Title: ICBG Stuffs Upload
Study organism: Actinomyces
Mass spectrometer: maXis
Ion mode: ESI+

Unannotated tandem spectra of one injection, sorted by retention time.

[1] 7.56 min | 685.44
685.48 100
685.43 48
683.71 47
645.73 53
566.22 52
483.37 57
450.85 47
344.92 49
305.16 51
107.97 64

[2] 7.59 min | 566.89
564.40 32
563.71 30
395.18 30
243.90 38
226.95 100
165.04 37
158.97 46
154.84 30
94.96 34
48.11 31

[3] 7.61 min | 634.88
634.90 34
609.39 34
294.94 38
277.15 40
277.12 29
226.95 100
190.97 35
158.96 66
127.32 40
50.06 37

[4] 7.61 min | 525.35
525.36 100
525.30 25
525.26 18
522.33 19
498.73 18
461.37 29
226.96 17
179.06 23
105.61 23
91.35 20

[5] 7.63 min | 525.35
525.35 100
482.38 24
477.27 22
387.25 21
335.22 21
322.85 45
321.85 24
318.09 23
222.91 21
212.47 22

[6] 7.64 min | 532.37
532.41 48
529.47 48
387.34 49
383.20 76
306.16 47
185.87 49
173.02 55
158.97 100
144.04 64
136.01 72

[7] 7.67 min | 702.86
699.98 25
504.80 22
430.91 21
253.12 24
226.95 100
158.96 25
133.09 21
129.99 22
90.97 22
70.11 25

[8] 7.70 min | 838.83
803.01 25
638.94 21
565.31 20
513.77 23
430.91 38
362.93 20
228.97 19
227.96 20
226.95 100
158.97 48

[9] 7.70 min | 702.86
699.49 66
542.78 43
479.98 39
395.82 40
362.94 66
226.98 59
226.95 100
206.28 41
158.96 76
87.46 42

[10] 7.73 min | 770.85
770.76 32
577.36 33
362.93 46
344.84 33
334.92 38
288.99 35
226.95 100
212.14 33
194.41 29
173.53 30

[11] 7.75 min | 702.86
699.95 19
658.55 16
510.79 14
503.32 16
433.36 14
323.11 13
230.94 13
226.95 100
179.12 18
158.96 14

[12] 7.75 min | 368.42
368.46 30
368.42 100
329.05 8
224.04 35
191.38 23
184.88 16
177.08 47

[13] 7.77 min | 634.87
560.81 50
436.26 47
394.21 46
291.19 39
235.13 38
230.92 41
226.95 100
213.81 46
172.09 37
158.97 57

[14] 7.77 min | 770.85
706.66 21
535.78 21
468.32 22
431.16 27
303.26 21
227.95 25
226.95 100
204.20 22
158.97 34
108.66 25

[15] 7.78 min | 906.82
904.12 28
492.79 27
413.29 27
363.89 24
324.03 24
315.16 27
311.27 32
226.95 100
193.52 24
184.07 23

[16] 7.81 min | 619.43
619.76 21
619.42 100
617.47 28
617.44 23
556.82 23
548.84 23
536.85 26
277.14 25
181.61 24
83.20 19

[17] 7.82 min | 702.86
702.79 17
696.43 16
680.53 15
641.58 13
294.93 13
263.67 25
226.95 100
187.66 14
159.96 14
158.97 24

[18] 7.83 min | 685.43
685.44 100
643.26 23
639.43 23
554.34 25
534.25 24
447.29 25
320.87 23
291.29 25
167.03 31
115.07 26

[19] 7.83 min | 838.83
835.59 23
782.73 24
726.63 24
499.18 23
475.38 24
430.92 23
394.51 22
362.92 34
226.95 100
158.96 41

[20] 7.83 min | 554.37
554.48 31
554.37 100
552.87 24
552.35 41
535.35 24
512.77 28
209.07 23
206.98 32
156.13 21
124.05 27

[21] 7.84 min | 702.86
702.89 34
699.96 33
699.51 29
652.12 37
431.83 31
263.14 32
226.95 99
165.28 28
158.97 100
125.29 31

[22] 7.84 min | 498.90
497.36 47
322.86 100
291.24 52
252.86 45
240.92 52
226.95 63
184.89 47
158.99 61
158.97 85
59.19 56

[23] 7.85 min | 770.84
753.49 32
715.60 36
627.21 30
591.05 32
371.17 30
362.94 42
226.95 100
221.96 45
158.97 36
109.24 32

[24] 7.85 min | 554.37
554.44 37
554.37 100
554.29 28
552.05 32
371.25 39
339.02 27
300.35 29
274.97 26
230.94 35
162.94 31

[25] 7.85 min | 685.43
685.56 20
685.43 100
683.70 22
683.59 28
666.42 33
604.43 26
594.53 23
447.29 21
344.92 22
272.97 28

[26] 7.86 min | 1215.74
1215.72 100
1022.61 85
762.18 78
700.81 64
641.19 70
296.90 64
278.55 64
226.94 78
185.47 78
158.96 74

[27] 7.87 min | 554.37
554.38 100
554.29 16
554.24 16
554.18 14
552.34 13
551.71 19
551.34 14
384.84 14
177.09 15
145.63 17

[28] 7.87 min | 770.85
699.64 29
477.10 26
434.92 29
430.95 30
362.93 46
226.95 100
197.25 27
158.96 46
132.23 33
52.58 25

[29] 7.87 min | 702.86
700.48 19
699.99 19
697.49 14
694.07 16
363.27 16
357.13 15
226.95 100
176.98 14
158.97 58
121.87 17

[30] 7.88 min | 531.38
531.39 100
475.22 19
457.38 21
443.23 18
359.25 20
357.29 19
309.11 19
221.12 22
157.09 19
140.15 17
